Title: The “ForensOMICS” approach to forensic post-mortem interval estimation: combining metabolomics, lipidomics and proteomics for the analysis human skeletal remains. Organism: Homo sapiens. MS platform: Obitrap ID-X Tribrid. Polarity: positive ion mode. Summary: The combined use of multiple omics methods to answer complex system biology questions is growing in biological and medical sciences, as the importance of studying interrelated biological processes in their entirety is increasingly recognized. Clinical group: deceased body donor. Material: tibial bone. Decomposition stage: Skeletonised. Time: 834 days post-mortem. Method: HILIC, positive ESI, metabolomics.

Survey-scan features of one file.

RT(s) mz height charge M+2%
548 203.1265 7.2e4 - -
548 200.1389 8.3e4 - -
548 239.1109 7.1e4 - -
548 406.2055 6.8e4 - -
548 435.2318 6.5e4 - -
549 160.0341 1.4e5 - -
549 496.2868 7.6e4 - -
549 296.0085 6.3e4 - -
550 145.0967 2.5e5 - -
550 370.2082 2.5e5 1 -
550 342.2128 1.1e5 - -
550 257.1714 1.1e5 - -
550 470.2713 9.6e4 - -
550 142.0971 7.7e4 - -
551 130.1586 3.0e5 - -
551 380.1901 2.5e5 1 -
551 182.0895 2.4e5 - -
551 271.1757 2.4e5 1 -
551 398.2392 1.8e5 - -
551 518.2683 1.8e5 1 -
551 492.2533 1.7e5 1 -
551 350.1795 1.5e5 - -
551 293.1576 1.4e5 - -
551 769.5441 1.2e5 - -
551 398.2871 1.1e5 - -
551 420.2212 1.1e5 - -
551 471.2549 9.7e4 - -
551 364.1950 9.5e4 - -
551 336.1632 9.0e4 - -
551 281.1002 8.9e4 - -
551 358.2076 8.2e4 - -
551 477.2424 8.1e4 - -
551 143.0811 7.9e4 - -
551 279.1331 7.7e4 - -
551 139.1225 7.3e4 - -
551 455.2604 7.1e4 - -
551 259.1757 6.6e4 - -
551 652.4093 6.6e4 1 -
551 448.1794 3.0e5 1 -
551 343.1970 1.7e5 - -
551 504.2532 1.6e5 1 -
551 593.4404 1.6e5 - -
551 335.1684 1.1e5 - -
551 313.1862 9.7e4 - -
551 418.2056 6.7e4 - -
551 814.0720 6.6e4 - -
553 130.0859 1.3e5 - -
554 369.2129 1.9e5 - -
554 188.1388 1.2e5 - -
554 372.2238 8.1e4 - -
554 161.1029 7.9e4 - -
555 324.1634 2.0e5 1 -
555 432.2213 8.8e4 - -
555 126.0546 2.4e5 - -
555 325.9662 9.6e4 - -
555 111.0913 8.1e4 - -
555 410.2393 7.8e4 - -
555 353.1425 7.0e4 - -
556 264.1311 2.0e5 1 -
556 400.2185 1.2e5 - -
556 336.1633 1.0e5 - -
556 302.1815 8.4e4 - -
556 173.4587 7.5e4 - -
556 393.9540 7.2e4 - -
556 433.2162 2.3e5 1 -
556 314.1813 1.6e5 - -
556 117.1382 1.4e5 - -
556 300.2017 1.0e5 - -
556 443.2606 6.5e4 - -
557 411.2346 1.5e5 1 -
557 230.1492 8.3e4 - -
557 252.1312 7.2e4 - -
557 378.1536 7.2e4 - -
558 370.2193 1.5e5 - -
558 555.3232 9.3e4 - -
558 512.2926 7.4e4 - -
559 196.1051 1.0e5 - -
560 329.1923 8.4e4 - -
560 407.2009 7.2e4 - -
560 173.4616 6.8e4 - -
561 497.2711 3.3e5 - -
561 213.1228 3.1e5 - -
561 245.1489 2.1e5 1 -
561 463.2271 1.7e5 1 -
561 385.2192 1.2e5 - -
561 441.2448 1.0e5 1 -
561 167.1537 9.4e4 - -
561 287.1705 9.3e4 - -
561 905.4787 7.8e4 - -
561 523.2497 7.8e4 - -
561 309.1526 7.6e4 - -
561 395.2013 6.6e4 - -
561 386.2873 6.5e4 - -
562 244.1107 9.7e4 - -
563 524.2928 1.2e5 - -
563 485.2822 6.9e4 - -
563 238.1156 2.0e5 1 -
563 272.1710 1.9e5 1 -
563 270.1553 1.8e5 1 -
563 426.2342 1.0e5 - -
563 226.1179 8.5e4 - -
565 442.1926 8.5e4 1 -
565 329.1811 2.0e5 1 -
566 681.4922 2.2e5 - -
566 498.2766 1.7e5 1 -
566 711.5030 1.4e5 2 -
566 155.0811 1.3e5 - -
566 791.5572 1.2e5 2 -
566 645.4640 1.1e5 2 -
566 575.2900 1.0e5 - -
566 553.3078 8.1e4 - -
566 733.5162 8.0e4 1 -
566 414.2339 7.8e4 - -
566 638.4697 7.5e4 - -
566 639.3451 7.5e4 - -
566 687.4303 6.9e4 2 -
566 835.5833 6.7e4 - -
566 228.1336 2.4e5 1 -
566 424.2162 1.2e5 - -
566 127.0862 1.1e5 - -
567 356.2035 3.9e5 1 -
567 172.1076 3.8e5 1 -
567 244.2125 2.9e5 - -
567 174.1232 2.3e5 - -
567 703.5056 2.2e5 2 -
567 659.4797 2.0e5 2 -
567 463.2277 1.9e5 1 -
567 173.4612 1.8e5 - -
567 245.1601 1.7e5 - -
567 267.1422 1.7e5 - -
567 571.4272 1.7e5 2 -
567 350.1793 1.7e5 1 -
567 400.2184 1.6e5 - -
567 747.5319 1.6e5 2 -
567 593.9420 1.5e5 2 -
567 328.1969 1.4e5 - -
567 549.4143 1.4e5 1 -
567 291.1419 1.4e5 - -
567 402.2342 1.3e5 1 -
567 667.4767 1.2e5 2 -
567 269.1600 1.1e5 - -
567 643.4040 1.1e5 - -
567 601.4380 1.0e5 - -
567 459.2318 1.0e5 - -
567 527.4013 9.9e4 2 -
567 623.9522 9.1e4 2 -
567 501.2367 9.0e4 - -
567 534.2643 8.7e4 - -
567 557.4115 8.3e4 2 -
567 539.2443 8.3e4 - -
567 696.4358 7.4e4 1 -
567 583.3185 7.3e4 - -
567 590.8116 7.1e4 - -
567 477.3090 7.0e4 - -
567 505.3889 6.9e4 - -
567 560.2800 6.5e4 - -
567 753.4694 6.5e4 - -
567 502.2383 6.4e4 - -
567 305.1563 6.3e4 - -
567 228.1812 6.3e4 - -
567 613.3388 7.1e4 - -
569 522.2635 1.2e5 1 -
569 366.1745 1.2e5 1 -
569 242.1492 1.2e5 - -
569 542.2914 1.2e5 1 -
569 202.1181 1.2e5 - -
569 427.2404 1.5e5 1 -
569 471.2551 1.3e5 1 -
569 272.1597 1.3e5 1 -
569 478.2376 6.8e4 - -
569 392.1918 6.7e4 - -
569 414.1743 6.4e4 - -
570 483.2188 1.0e5 1 -
570 313.1862 1.9e5 1 17
570 371.2399 1.8e5 - -
570 246.1441 6.9e4 - -
571 335.1681 3.7e5 - -
571 549.2745 7.6e4 - -
571 175.1072 6.6e4 - -
572 314.1813 2.8e5 1 -
572 430.9130 1.6e5 - -
572 394.2079 1.5e5 1 -
572 538.3080 9.2e4 - -
572 126.0545 2.5e5 - -
572 467.2602 1.4e5 1 -
572 500.2818 8.9e4 - -
572 393.2092 7.9e4 - -
572 429.2447 6.7e4 - -
572 496.2866 6.6e4 - -
573 165.0629 1.6e5 - -
573 246.1916 8.4e4 - -
573 518.2682 7.0e4 - -
573 415.2294 6.8e4 - -
573 566.8872 6.5e4 - -
573 380.1901 3.1e5 1 -
573 358.2078 2.6e5 1 -
573 489.2428 1.8e5 1 -
573 227.0995 1.4e5 - -
573 504.2531 1.3e5 1 -
573 309.1524 1.2e5 - -
